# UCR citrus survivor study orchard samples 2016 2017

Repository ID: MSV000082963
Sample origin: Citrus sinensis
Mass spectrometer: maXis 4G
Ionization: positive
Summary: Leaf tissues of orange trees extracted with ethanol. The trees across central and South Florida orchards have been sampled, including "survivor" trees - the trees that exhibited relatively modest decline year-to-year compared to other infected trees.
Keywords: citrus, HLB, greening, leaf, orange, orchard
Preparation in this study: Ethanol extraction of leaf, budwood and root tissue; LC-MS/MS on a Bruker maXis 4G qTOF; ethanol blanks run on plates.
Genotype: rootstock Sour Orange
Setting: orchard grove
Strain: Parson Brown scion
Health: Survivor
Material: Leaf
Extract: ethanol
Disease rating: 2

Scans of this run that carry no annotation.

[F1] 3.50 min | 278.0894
- 235.069 | 100
- 226.067 | 89
- 221.033 | 48
- 203.025 | 45
- 244.078 | 41
- 259.091 | 35
- 256.090 | 28
- 133.059 | 25
- 190.057 | 25
- 217.041 | 22
- 228.071 | 22
- 177.005 | 21
- 222.082 | 21
- 247.095 | 21
- 159.113 | 20
- 192.075 | 20
- 187.115 | 19
- 179.020 | 19
- 143.006 | 18
- 163.048 | 18
- 197.029 | 18
- 121.064 | 16

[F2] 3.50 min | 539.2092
- 539.209 | 100
- 453.173 | 83
- 454.176 | 15
- 435.162 | 13
- 537.267 | 4
- 436.166 | 4
- 273.144 | 3
- 391.172 | 3
- 177.057 | 3
- 393.152 | 3
- 437.138 | 2
- 537.226 | 2
- 253.135 | 2
- 363.138 | 2
- 455.185 | 2
- 121.101 | 2
- 265.078 | 2
- 191.102 | 2
- 137.060 | 2
- 325.103 | 2
- 220.182 | 2
- 234.016 | 2

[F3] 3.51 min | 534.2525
- 413.182 | 100
- 453.176 | 67
- 143.067 | 62
- 205.120 | 55
- 233.116 | 54
- 187.109 | 47
- 251.126 | 37
- 125.059 | 32
- 215.103 | 30
- 191.105 | 28
- 173.093 | 23
- 435.159 | 22
- 177.126 | 21
- 121.098 | 19
- 145.100 | 17
- 135.115 | 14
- 252.131 | 14
- 269.116 | 13
- 271.120 | 13
- 337.103 | 13
- 414.175 | 13
- 395.171 | 12

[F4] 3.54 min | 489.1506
- 242.079 | 100
- 480.146 | 45
- 489.156 | 33
- 481.149 | 12
- 243.082 | 11
- 162.050 | 9
- 359.047 | 9
- 177.053 | 9
- 395.067 | 8
- 344.096 | 8
- 149.093 | 7
- 377.052 | 6
- 83.047 | 6
- 165.093 | 6
- 85.026 | 6
- 129.055 | 5
- 149.061 | 5
- 404.136 | 5
- 145.027 | 5
- 307.088 | 5
- 405.107 | 5
- 303.090 | 5

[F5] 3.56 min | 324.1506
- 315.142 | 100
- 324.148 | 93
- 306.145 | 55
- 244.995 | 50
- 293.151 | 43
- 200.126 | 36
- 121.100 | 32
- 161.098 | 29
- 199.117 | 27
- 245.116 | 26
- 177.000 | 23
- 207.063 | 22
- 219.029 | 22
- 295.089 | 20
- 201.035 | 20
- 81.067 | 19
- 263.010 | 19
- 202.986 | 18
- 217.058 | 18
- 203.243 | 17
- 209.069 | 17
- 215.085 | 17

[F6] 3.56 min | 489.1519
- 177.053 | 100
- 242.081 | 42
- 480.142 | 28
- 489.149 | 21
- 178.057 | 16
- 145.027 | 16
- 245.101 | 9
- 177.029 | 9
- 243.082 | 8
- 245.082 | 8
- 487.204 | 8
- 173.091 | 7
- 481.154 | 7
- 85.030 | 7
- 231.039 | 7
- 486.239 | 7
- 395.065 | 7
- 149.058 | 6
- 251.131 | 6
- 332.108 | 6
- 121.104 | 6
- 165.127 | 6

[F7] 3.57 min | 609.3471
- 307.262 | 100
- 289.253 | 45
- 325.273 | 37
- 308.263 | 25
- 343.284 | 19
- 323.259 | 19
- 305.248 | 18
- 151.110 | 15
- 555.321 | 15
- 207.063 | 13
- 139.109 | 11
- 123.115 | 9
- 326.276 | 8
- 165.127 | 8
- 135.117 | 8
- 277.252 | 7
- 290.254 | 7
- 303.090 | 7
- 121.100 | 7
- 344.293 | 6
- 161.128 | 6
- 181.121 | 6

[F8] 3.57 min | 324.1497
- 315.145 | 100
- 324.149 | 81
- 177.007 | 73
- 300.139 | 69
- 191.021 | 43
- 293.150 | 42
- 244.991 | 35
- 202.983 | 28
- 243.126 | 26
- 309.149 | 25
- 145.051 | 25
- 200.123 | 22
- 208.129 | 22
- 292.145 | 21
- 271.243 | 20
- 227.095 | 19
- 133.099 | 18
- 306.140 | 18
- 241.109 | 18
- 109.100 | 17
- 146.992 | 17
- 237.083 | 17

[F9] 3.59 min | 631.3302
- 631.327 | 100
- 629.315 | 59
- 289.053 | 21
- 585.320 | 15
- 587.337 | 13
- 363.252 | 10
- 629.219 | 7
- 177.051 | 7
- 588.348 | 6
- 383.275 | 5
- 365.266 | 5
- 245.054 | 5
- 209.079 | 4
- 290.056 | 3
- 381.263 | 3
- 366.274 | 3
- 85.027 | 3
- 289.256 | 3
- 307.271 | 3
- 376.664 | 3
- 365.222 | 3
- 121.102 | 2

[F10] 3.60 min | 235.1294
- 235.127 | 100
- 179.225 | 8
- 98.974 | 8
- 150.054 | 7
- 230.895 | 7
- 131.085 | 5
- 212.959 | 5
- 230.997 | 5
- 195.010 | 5
- 199.929 | 5
- 208.927 | 5
- 178.090 | 4
- 101.060 | 3

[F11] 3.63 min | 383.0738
- 105.032 | 100
- 383.074 | 26
- 106.037 | 19
- 95.049 | 4
- 203.004 | 4
- 253.130 | 4
- 257.171 | 4
- 170.072 | 4
- 107.049 | 4
- 180.073 | 4
- 330.076 | 4
- 217.056 | 4
- 323.145 | 4
- 186.109 | 3
- 175.109 | 3
- 195.013 | 3
- 208.200 | 3
- 348.701 | 3
- 367.244 | 3
- 294.044 | 3
- 358.872 | 3
- 215.134 | 3

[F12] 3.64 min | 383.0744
- 105.032 | 100
- 383.075 | 50
- 106.036 | 16
- 302.105 | 5
- 257.136 | 5
- 339.651 | 5
- 379.075 | 5
- 245.112 | 4
- 197.128 | 4
- 151.049 | 4
- 261.149 | 4
- 323.086 | 4
- 354.984 | 4
- 361.165 | 4
- 365.141 | 4
- 203.184 | 4
- 291.043 | 4
- 299.232 | 4
- 344.106 | 4
- 120.043 | 3
- 148.116 | 3
- 209.030 | 3

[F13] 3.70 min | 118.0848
- 118.084 | 100
- 115.627 | 5

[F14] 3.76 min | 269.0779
- 269.078 | 100
- 122.914 | 16
- 228.913 | 16
- 97.060 | 14
- 127.073 | 13
- 245.005 | 11
- 120.079 | 11
- 133.097 | 11
- 262.993 | 11
- 197.016 | 10
- 256.102 | 10
- 246.053 | 10
- 155.085 | 8
- 167.032 | 8
- 176.999 | 8
- 199.038 | 8
- 221.070 | 8
- 267.156 | 8
- 179.001 | 7
- 262.097 | 7
- 224.025 | 7
- 175.112 | 6

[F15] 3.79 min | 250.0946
- 250.094 | 100
- 105.032 | 15
- 171.111 | 15
- 159.115 | 13
- 133.039 | 13
- 215.098 | 12
- 202.966 | 9
- 197.013 | 9
- 226.960 | 7
- 97.105 | 7
- 191.141 | 7
- 201.048 | 7
- 213.035 | 7
- 109.063 | 6
- 133.098 | 6
- 146.996 | 6
- 161.008 | 6
- 243.061 | 6
- 97.060 | 6
- 127.037 | 6
- 137.094 | 6
- 139.998 | 6

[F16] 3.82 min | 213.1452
- 213.143 | 100
- 162.005 | 22
- 143.995 | 19
- 189.103 | 13
- 141.022 | 11
- 158.067 | 10
- 172.099 | 10
- 113.057 | 10
- 176.939 | 10
- 153.093 | 9
- 171.037 | 9
- 133.977 | 8
- 84.955 | 8
- 128.059 | 8
- 156.055 | 8
- 135.003 | 7
- 195.031 | 7
- 107.086 | 7
- 125.976 | 6
- 189.993 | 6
- 181.060 | 5
- 189.794 | 4

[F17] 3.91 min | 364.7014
- 86.095 | 100
- 136.073 | 17
- 308.162 | 11
- 323.167 | 9
- 87.098 | 8
- 157.097 | 7
- 195.107 | 7
- 188.108 | 6
- 169.052 | 5
- 332.182 | 5
- 193.089 | 5
- 242.112 | 5
- 308.117 | 5
- 328.185 | 5
- 359.121 | 5
- 339.158 | 5
- 213.064 | 5
- 327.064 | 5
- 345.164 | 5
- 84.084 | 5
- 363.118 | 5
- 336.093 | 4

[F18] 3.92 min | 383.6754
- 383.675 | 100
- 374.670 | 12
- 375.172 | 5
- 368.672 | 4
- 369.682 | 3
- 369.169 | 2
- 375.672 | 2
- 313.135 | 1
- 360.676 | 1
- 370.178 | 1
- 130.064 | 1
- 376.674 | 1
- 312.132 | 1
- 354.673 | 1
- 340.158 | 1
- 352.156 | 1
- 361.170 | 1
- 304.132 | 1
- 361.674 | 1
- 239.101 | 1
- 136.072 | 1
- 265.128 | 1

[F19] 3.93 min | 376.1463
- 376.147 | 100
- 130.064 | 20
- 170.059 | 7
- 312.118 | 4
- 362.155 | 3
- 131.067 | 2
- 374.159 | 1
- 171.063 | 1
- 323.105 | 1
- 344.155 | 1
- 362.654 | 1
- 146.058 | 1
- 171.043 | 1
- 343.109 | 1
- 302.109 | 1
- 83.051 | 1
- 318.074 | 1
- 203.051 | 1
- 223.073 | 1
- 318.033 | 1
- 327.126 | 1
- 254.045 | 1

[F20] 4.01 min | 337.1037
- 337.101 | 100
- 312.932 | 10
- 317.935 | 7
- 296.122 | 7
- 335.087 | 7
- 335.186 | 6
- 322.185 | 6
- 304.024 | 6
- 328.168 | 6
- 211.118 | 5
- 258.187 | 5
- 262.071 | 5
- 335.142 | 5
- 189.129 | 5
- 217.150 | 5
- 207.122 | 5
- 245.005 | 5
- 275.092 | 5
- 229.139 | 5
- 329.168 | 4
- 163.108 | 4
- 174.035 | 4

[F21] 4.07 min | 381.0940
- 381.089 | 100
- 366.073 | 22
- 279.130 | 10
- 313.164 | 8
- 346.200 | 8
- 349.173 | 8
- 371.152 | 7
- 329.060 | 7
- 332.151 | 7
- 248.158 | 6
- 323.025 | 6
- 138.096 | 6
- 245.117 | 6
- 258.080 | 6
- 337.063 | 6
- 204.088 | 5
- 362.101 | 5
- 370.199 | 5
- 159.116 | 5
- 271.014 | 5
- 361.091 | 5
- 261.026 | 5

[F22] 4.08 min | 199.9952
- 199.994 | 100
- 176.983 | 39
- 158.969 | 26
- 176.012 | 25
- 158.002 | 22
- 116.974 | 19
- 106.993 | 14
- 156.133 | 12
- 128.947 | 11
- 139.111 | 10
- 84.959 | 8
- 183.145 | 8
- 95.046 | 8
- 175.957 | 7
- 137.961 | 6
- 131.972 | 5

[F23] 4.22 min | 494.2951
- 494.293 | 100
- 245.136 | 27
- 241.040 | 16
- 431.234 | 15
- 378.178 | 13
- 373.022 | 13
- 274.058 | 12
- 127.032 | 11
- 259.094 | 11
- 164.104 | 11
- 308.055 | 11
- 131.049 | 11
- 244.110 | 11
- 289.100 | 11
- 208.033 | 10
- 339.392 | 10
- 109.025 | 10
- 160.078 | 10
- 244.033 | 10
- 394.876 | 10
- 269.078 | 10
- 295.076 | 10

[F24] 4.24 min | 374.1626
- 211.060 | 100
- 229.145 | 40
- 325.123 | 27
- 196.036 | 23
- 123.112 | 17
- 333.128 | 16
- 355.180 | 14
- 81.069 | 14
- 327.149 | 14
- 356.175 | 14
- 147.114 | 11
- 164.117 | 11
- 291.163 | 11
- 211.135 | 11
- 119.084 | 11
- 127.075 | 11
- 165.119 | 11
- 262.173 | 11
- 313.057 | 11
- 258.104 | 10
- 193.119 | 10
- 202.102 | 10

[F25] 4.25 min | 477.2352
- 229.143 | 100
- 337.167 | 92
- 373.185 | 64
- 355.175 | 57
- 165.127 | 56
- 147.116 | 55
- 127.037 | 30
- 319.153 | 16
- 183.138 | 16
- 338.170 | 15
- 211.131 | 15
- 356.170 | 13
- 105.069 | 13
- 123.116 | 13
- 373.139 | 10
- 230.148 | 9
- 337.131 | 9
- 145.099 | 9
- 148.122 | 8
- 193.119 | 8
- 109.029 | 7
- 405.170 | 7

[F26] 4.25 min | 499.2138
- 499.213 | 100
- 413.176 | 82
- 414.180 | 18
- 231.134 | 17
- 395.162 | 7
- 353.158 | 6
- 147.081 | 5
- 251.123 | 4
- 396.171 | 4
- 232.142 | 3
- 393.203 | 3
- 161.131 | 3
- 83.090 | 3
- 323.184 | 3
- 297.138 | 3
- 137.098 | 3
- 269.034 | 3
- 340.665 | 2
- 95.049 | 2
- 191.182 | 2
- 314.857 | 2
- 334.089 | 2

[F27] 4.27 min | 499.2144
- 499.213 | 100
- 413.179 | 74
- 231.139 | 12
- 414.176 | 10
- 413.106 | 8
- 203.145 | 6
- 395.163 | 6
- 415.175 | 6
- 81.071 | 5
- 375.121 | 5
- 201.005 | 5
- 334.095 | 5
- 219.181 | 4
- 497.201 | 4
- 226.081 | 4
- 496.127 | 4
- 147.082 | 4
- 256.954 | 4
- 95.054 | 3
- 201.163 | 3
- 159.112 | 3
- 253.159 | 3

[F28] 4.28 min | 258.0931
- 224.080 | 100
- 258.093 | 24
- 215.075 | 24
- 217.048 | 20
- 203.074 | 18
- 205.049 | 18
- 227.066 | 16
- 252.945 | 14
- 201.051 | 13
- 177.007 | 12
- 229.047 | 12
- 217.085 | 12
- 245.105 | 11
- 234.946 | 10
- 197.051 | 10
- 128.022 | 9
- 173.058 | 9
- 202.026 | 9
- 218.079 | 8
- 170.062 | 8
- 206.065 | 7
- 207.913 | 7

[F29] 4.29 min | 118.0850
- 118.085 | 100
- 118.121 | 12
- 117.060 | 6

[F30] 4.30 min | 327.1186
- 327.121 | 100
- 285.111 | 14
- 273.101 | 14
- 161.059 | 12
- 316.056 | 12
- 271.098 | 10
- 263.007 | 8
- 145.053 | 8
- 266.072 | 8
- 268.075 | 7
- 81.032 | 7
- 191.039 | 7
- 291.131 | 7
- 208.972 | 6
- 171.076 | 6
- 203.024 | 6
- 264.965 | 6
- 325.289 | 6
- 97.989 | 6
- 318.078 | 6
- 145.099 | 6
- 220.122 | 6

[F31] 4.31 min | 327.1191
- 327.122 | 100
- 253.087 | 25
- 325.158 | 18
- 293.157 | 18
- 234.767 | 17
- 147.118 | 16
- 251.090 | 16
- 209.045 | 15
- 241.084 | 15
- 141.090 | 15
- 160.118 | 15
- 307.127 | 15
- 280.115 | 14
- 199.143 | 14
- 271.099 | 14
- 281.144 | 14
- 297.112 | 13
- 307.159 | 13
- 303.005 | 13
- 241.056 | 12
- 263.148 | 12
- 271.138 | 12

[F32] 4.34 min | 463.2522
- 341.194 | 100
- 323.184 | 52
- 305.174 | 32
- 161.132 | 27
- 179.142 | 21
- 359.205 | 16
- 342.197 | 14
- 127.037 | 14
- 324.188 | 10
- 197.153 | 10
- 151.075 | 9
- 119.083 | 9
- 287.160 | 7
- 95.084 | 6
- 209.153 | 5
- 145.049 | 5
- 81.069 | 5
- 109.026 | 4
- 137.130 | 4
- 306.175 | 4
- 83.083 | 4
- 180.146 | 4

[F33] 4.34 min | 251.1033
- 208.084 | 100
- 199.079 | 49
- 251.107 | 27
- 217.093 | 20
- 98.974 | 15
- 158.995 | 11
- 190.076 | 10
- 119.082 | 9
- 178.076 | 9
- 189.009 | 8
- 95.087 | 8
- 110.973 | 7
- 179.138 | 7
- 187.078 | 7
- 229.104 | 7
- 111.078 | 5
- 238.100 | 5
- 221.025 | 5
- 237.025 | 4
- 85.029 | 4
- 165.000 | 4
- 161.135 | 4

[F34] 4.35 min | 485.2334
- 485.233 | 100
- 399.197 | 60
- 400.201 | 13
- 381.184 | 5
- 401.205 | 4
- 313.134 | 4
- 339.176 | 3
- 161.129 | 2
- 314.134 | 2
- 295.117 | 2
- 323.184 | 1
- 342.188 | 1
- 382.185 | 1
- 430.707 | 1
- 482.729 | 1
- 267.127 | 1
- 179.140 | 1
- 269.080 | 1
- 85.025 | 1
- 325.137 | 1
- 482.243 | 1
- 127.038 | 1

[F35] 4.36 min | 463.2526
- 341.194 | 100
- 323.185 | 60
- 342.196 | 24
- 359.206 | 23
- 305.172 | 20
- 179.142 | 14
- 161.132 | 12
- 197.152 | 11
- 127.038 | 11
- 324.187 | 11
- 306.176 | 6
- 287.163 | 6
- 151.075 | 5
- 119.082 | 5
- 237.146 | 5
- 95.085 | 5
- 360.209 | 4
- 81.069 | 4
- 133.100 | 4
- 343.201 | 4
- 135.115 | 3
- 263.163 | 3

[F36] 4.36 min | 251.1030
- 208.084 | 100
- 199.077 | 37
- 217.085 | 26
- 251.101 | 14
- 190.067 | 11
- 200.086 | 9
- 201.005 | 9
- 219.091 | 8
- 85.025 | 7
- 177.005 | 7
- 179.021 | 7
- 158.992 | 7
- 202.086 | 6
- 157.070 | 5
- 179.139 | 5
- 187.083 | 5
- 116.985 | 5
- 85.063 | 4
- 188.096 | 4
- 229.098 | 4
- 109.027 | 4
- 150.138 | 4

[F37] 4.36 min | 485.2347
- 485.234 | 100
- 399.198 | 68
- 400.198 | 12
- 381.188 | 5
- 339.173 | 4
- 313.125 | 3
- 401.197 | 2
- 119.084 | 2
- 255.127 | 2
- 340.178 | 2
- 341.195 | 2
- 482.228 | 2
- 179.149 | 1
- 299.130 | 1
- 382.193 | 1
- 343.204 | 1
- 81.071 | 1
- 127.038 | 1
- 266.960 | 1
- 430.712 | 1
- 271.118 | 1
- 399.125 | 1

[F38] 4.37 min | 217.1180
- 217.117 | 100
- 203.035 | 20
- 105.072 | 16
- 162.135 | 14
- 184.055 | 14
- 150.065 | 12
- 194.022 | 12
- 120.091 | 11
- 172.088 | 11
- 170.040 | 10
- 215.011 | 10
- 193.052 | 9
- 200.920 | 9
- 204.029 | 8
- 161.130 | 8
- 209.039 | 8
- 201.088 | 7
- 119.084 | 6

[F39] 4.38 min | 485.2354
- 485.232 | 100
- 399.191 | 40
- 400.207 | 16
- 381.187 | 14
- 219.176 | 5
- 337.095 | 5
- 290.131 | 5
- 327.109 | 4
- 330.076 | 4
- 138.982 | 4
- 482.695 | 4
- 476.154 | 4
- 483.507 | 4
- 330.144 | 4
- 352.099 | 4
- 158.072 | 3
- 220.182 | 3
- 305.169 | 3
- 362.426 | 3
- 295.886 | 3
- 319.169 | 3
- 81.028 | 3

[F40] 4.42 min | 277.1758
- 277.176 | 100
- 234.949 | 27
- 252.952 | 15
- 229.986 | 7
- 254.942 | 5
- 235.055 | 5
- 264.033 | 5
- 165.082 | 4
- 221.046 | 4
- 256.041 | 4
- 232.063 | 4
- 244.927 | 4
- 117.064 | 4
- 163.143 | 3
- 258.129 | 3
- 234.924 | 3
- 129.072 | 3
- 152.061 | 3
- 198.919 | 3
- 236.961 | 3
- 167.007 | 3
- 197.086 | 3

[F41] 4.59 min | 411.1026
- 411.100 | 100
- 381.059 | 19
- 223.013 | 14
- 406.904 | 13
- 202.997 | 11
- 409.213 | 11
- 266.082 | 10
- 389.695 | 10
- 341.103 | 9
- 393.091 | 9
- 409.148 | 9
- 382.057 | 9
- 133.102 | 8
- 388.895 | 8
- 168.880 | 8
- 199.111 | 8
- 279.037 | 7
- 331.887 | 7
- 105.069 | 7
- 201.172 | 7
- 217.039 | 7
- 378.451 | 7

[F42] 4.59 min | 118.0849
- 118.086 | 100
- 106.991 | 6

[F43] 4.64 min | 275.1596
- 275.161 | 100
- 234.950 | 20
- 217.969 | 15
- 273.095 | 14
- 228.051 | 12
- 255.117 | 11
- 249.942 | 11
- 257.943 | 10
- 257.962 | 10
- 105.031 | 10
- 270.974 | 9
- 143.015 | 8
- 215.054 | 8
- 244.926 | 8
- 211.978 | 7
- 229.085 | 7
- 233.083 | 7
- 233.157 | 6
- 235.085 | 6
- 271.998 | 6
- 259.162 | 6
- 252.962 | 5

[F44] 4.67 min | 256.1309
- 256.128 | 100
- 105.031 | 69
- 135.080 | 54
- 252.953 | 48
- 229.050 | 46
- 234.953 | 35
- 227.066 | 17
- 236.943 | 17
- 202.030 | 16
- 242.939 | 16
- 205.050 | 15
- 174.027 | 13
- 240.936 | 12
- 249.934 | 12
- 252.073 | 11
- 103.978 | 10
- 250.936 | 10
- 211.038 | 10
- 219.933 | 10
- 208.905 | 10
- 193.045 | 9
- 105.067 | 9

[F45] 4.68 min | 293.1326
- 293.131 | 100
- 244.094 | 70
- 252.088 | 34
- 237.082 | 23
- 162.061 | 17
- 165.124 | 17
- 172.032 | 16
- 203.095 | 16
- 122.103 | 14
- 253.096 | 13
- 254.092 | 13
- 123.117 | 12
- 245.174 | 12
- 279.922 | 12
- 158.925 | 11
- 240.082 | 11
- 264.109 | 10
- 112.993 | 10
- 156.035 | 10
- 182.078 | 10
- 281.067 | 10
- 213.100 | 9

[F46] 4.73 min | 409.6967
- 409.697 | 100
- 130.064 | 9
- 339.158 | 3
- 374.180 | 2
- 396.197 | 2
- 170.058 | 2
- 274.111 | 2
- 305.165 | 2
- 395.706 | 2
- 196.086 | 2
- 291.122 | 2
- 403.230 | 2
- 332.858 | 2
- 350.896 | 2
- 288.089 | 2
- 345.245 | 2
- 360.184 | 2
- 253.149 | 1
- 281.080 | 1
- 342.099 | 1
- 203.168 | 1
- 213.110 | 1

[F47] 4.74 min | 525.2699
- 277.215 | 100
- 259.207 | 23
- 133.098 | 18
- 278.220 | 15
- 409.697 | 12
- 151.111 | 11
- 85.027 | 10
- 193.157 | 9
- 119.086 | 9
- 279.227 | 8
- 203.145 | 8
- 175.146 | 7
- 127.038 | 6
- 159.116 | 6
- 499.263 | 5
- 523.734 | 5
- 113.094 | 5
- 236.103 | 5
- 391.233 | 5
- 137.097 | 5
- 143.971 | 5
- 96.091 | 4

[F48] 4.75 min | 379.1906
- 159.007 | 100
- 160.012 | 22
- 337.072 | 16
- 292.115 | 10
- 165.130 | 10
- 332.162 | 10
- 311.129 | 10
- 95.085 | 9
- 121.027 | 9
- 355.027 | 9
- 291.910 | 9
- 309.078 | 9
- 346.125 | 9
- 349.115 | 9
- 214.788 | 8
- 293.048 | 8
- 300.903 | 8
- 123.114 | 8
- 231.014 | 8
- 253.056 | 8
- 309.117 | 8
- 161.092 | 7

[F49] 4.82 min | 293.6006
- 169.099 | 100
- 282.094 | 100
- 264.820 | 73
- 286.121 | 70
- 252.142 | 68
- 251.068 | 60
- 213.045 | 57
- 213.086 | 55
- 120.089 | 53
- 272.094 | 52
- 135.040 | 50
- 248.007 | 50
- 201.023 | 48
- 253.097 | 48
- 153.065 | 47
- 99.042 | 45
- 252.091 | 45
- 121.062 | 43
- 167.080 | 43
- 217.076 | 43
- 140.007 | 42
- 229.153 | 42

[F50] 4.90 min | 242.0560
- 228.052 | 100
- 199.024 | 97
- 189.054 | 70
- 219.040 | 53
- 231.024 | 42
- 227.096 | 34
- 146.012 | 33
- 213.025 | 33
- 223.169 | 33
- 242.060 | 31
- 160.007 | 29
- 212.024 | 29
- 204.017 | 28
- 223.216 | 28
- 160.971 | 25
- 188.070 | 24
- 222.045 | 24
- 97.099 | 22
- 231.047 | 22
- 207.016 | 20
- 190.059 | 18
- 173.011 | 16

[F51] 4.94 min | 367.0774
- 367.072 | 100
- 365.096 | 75
- 365.141 | 25
- 277.218 | 19
- 357.152 | 17
- 332.971 | 15
- 357.110 | 15
- 293.861 | 15
- 216.158 | 14
- 184.052 | 14
- 313.847 | 13
- 240.083 | 12
- 258.998 | 12
- 287.014 | 12
- 303.086 | 12
- 167.069 | 12
- 198.068 | 12
- 259.099 | 12
- 231.148 | 11
- 254.154 | 11
- 216.915 | 10
- 302.881 | 10

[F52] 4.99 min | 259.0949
- 259.093 | 100
- 252.951 | 19
- 217.049 | 12
- 227.073 | 12
- 205.051 | 9
- 229.047 | 8
- 201.055 | 7
- 236.947 | 6
- 234.944 | 6
- 198.916 | 6
- 254.958 | 6
- 213.055 | 6
- 189.047 | 6
- 202.026 | 6
- 157.065 | 5
- 240.273 | 5
- 211.021 | 4
- 229.090 | 4
- 177.049 | 4
- 226.060 | 4
- 202.082 | 4
- 189.098 | 3

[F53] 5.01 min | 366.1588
- 357.155 | 100
- 357.656 | 31
- 156.042 | 16
- 358.150 | 15
- 259.206 | 14
- 293.051 | 12
- 357.249 | 12
- 339.054 | 11
- 219.016 | 10
- 203.024 | 10
- 269.121 | 9
- 170.999 | 8
- 199.221 | 8
- 217.076 | 8
- 237.032 | 8
- 284.119 | 8
- 298.157 | 8
- 359.156 | 8
- 134.105 | 7
- 320.122 | 7
- 285.854 | 7
- 276.139 | 7

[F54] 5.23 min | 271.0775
- 233.038 | 100
- 241.053 | 93
- 251.041 | 74
- 242.045 | 71
- 252.058 | 60
- 236.013 | 45
- 260.063 | 42
- 257.070 | 39
- 197.006 | 35
- 251.006 | 35
- 190.018 | 31
- 198.013 | 24
- 179.991 | 23
- 251.067 | 23
- 166.047 | 22
- 219.030 | 22
- 224.036 | 22
- 128.079 | 20
- 156.024 | 20
- 177.121 | 20
- 200.004 | 20
- 215.030 | 20

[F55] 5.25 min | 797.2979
- 395.166 | 100
- 425.119 | 35
- 396.171 | 17
- 395.072 | 8
- 426.124 | 7
- 397.177 | 2
- 403.138 | 2
- 401.070 | 2
- 410.093 | 2
- 397.087 | 1
- 427.126 | 1
- 593.665 | 1

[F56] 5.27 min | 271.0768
- 246.057 | 100
- 260.071 | 83
- 252.065 | 80
- 233.032 | 72
- 166.012 | 67
- 227.039 | 62
- 202.995 | 59
- 230.245 | 43
- 114.061 | 42
- 121.100 | 41
- 269.068 | 41
- 203.863 | 38
- 216.991 | 37
- 219.041 | 37
- 221.016 | 37
- 241.054 | 37
- 255.039 | 36
- 185.047 | 35
- 239.050 | 35
- 210.941 | 32
- 228.960 | 32
- 238.954 | 32

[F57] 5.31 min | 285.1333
- 277.217 | 100
- 276.131 | 67
- 177.004 | 61
- 135.116 | 24
- 116.981 | 19
- 133.098 | 18
- 178.012 | 18
- 217.039 | 14
- 243.103 | 14
- 237.025 | 14
- 197.101 | 13
- 211.949 | 13
- 196.024 | 13
- 210.064 | 12
- 219.017 | 12
- 149.010 | 12
- 161.128 | 12
- 147.027 | 11
- 149.108 | 11
- 265.084 | 11
- 200.953 | 11
- 119.083 | 9

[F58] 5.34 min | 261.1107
- 205.048 | 100
- 177.055 | 13
- 258.939 | 11
- 259.093 | 11
- 251.142 | 9
- 254.959 | 9
- 214.918 | 9
- 230.056 | 9
- 188.008 | 8
- 226.030 | 8
- 228.213 | 8
- 239.005 | 8
- 171.079 | 7
- 218.936 | 7
- 163.064 | 7
- 199.975 | 7
- 216.107 | 6
- 229.061 | 6
- 256.951 | 6
- 142.979 | 6
- 190.058 | 6
- 205.010 | 6

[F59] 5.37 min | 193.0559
- 170.041 | 100
- 179.046 | 66
- 193.057 | 46
- 152.030 | 23
- 191.052 | 19
- 171.084 | 17
- 150.030 | 14
- 110.003 | 13
- 165.130 | 12
- 184.052 | 11
- 141.033 | 11
- 156.027 | 11
- 153.068 | 10
- 161.031 | 10
- 161.148 | 10
- 182.788 | 10
- 155.083 | 9
- 169.949 | 9
- 185.983 | 8
- 183.080 | 7
- 185.058 | 7
- 180.076 | 7

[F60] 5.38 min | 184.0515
- 179.047 | 100
- 170.040 | 59
- 182.048 | 52
- 161.034 | 41
- 141.960 | 25
- 142.986 | 19
- 172.967 | 18
- 171.051 | 16
- 156.136 | 14
- 143.016 | 14
- 173.046 | 12
- 159.033 | 11
- 159.964 | 11
- 157.061 | 10
- 169.034 | 10
- 134.110 | 9
- 172.045 | 9
- 115.052 | 9
- 174.988 | 9
- 140.044 | 8
- 156.971 | 8
- 173.087 | 8

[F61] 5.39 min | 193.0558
- 170.041 | 100
- 193.056 | 62
- 179.045 | 35
- 185.055 | 16
- 161.034 | 12
- 183.075 | 12
- 169.064 | 10
- 152.033 | 10
- 173.198 | 8
- 133.023 | 7
- 141.060 | 7
- 169.031 | 7
- 153.089 | 7
- 161.954 | 6
- 172.072 | 6
- 162.027 | 6
- 149.017 | 6
- 155.078 | 6
- 153.070 | 5
- 143.016 | 5
- 135.044 | 5
- 139.076 | 5

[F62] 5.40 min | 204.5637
- 192.036 | 100
- 193.060 | 23
- 181.029 | 15
- 200.080 | 13
- 170.811 | 11
- 180.229 | 10
- 176.025 | 9
- 149.984 | 8
- 170.037 | 8
- 173.047 | 7
- 179.044 | 7
- 128.949 | 7
- 191.052 | 7
- 199.078 | 7
- 200.061 | 7
- 128.062 | 7
- 202.061 | 7
- 177.042 | 7
- 146.955 | 6
- 184.050 | 6
- 119.083 | 6
- 143.028 | 6

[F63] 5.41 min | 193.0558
- 170.040 | 100
- 179.044 | 76
- 193.056 | 39
- 155.087 | 19
- 183.073 | 17
- 143.020 | 14
- 191.057 | 11
- 183.023 | 11
- 182.074 | 10
- 135.964 | 9
- 165.066 | 9
- 182.048 | 9
- 171.041 | 9
- 184.014 | 9
- 184.041 | 9
- 168.053 | 9
- 84.959 | 8
- 179.014 | 8
- 153.128 | 8
- 161.037 | 8
- 114.973 | 7
- 170.140 | 7
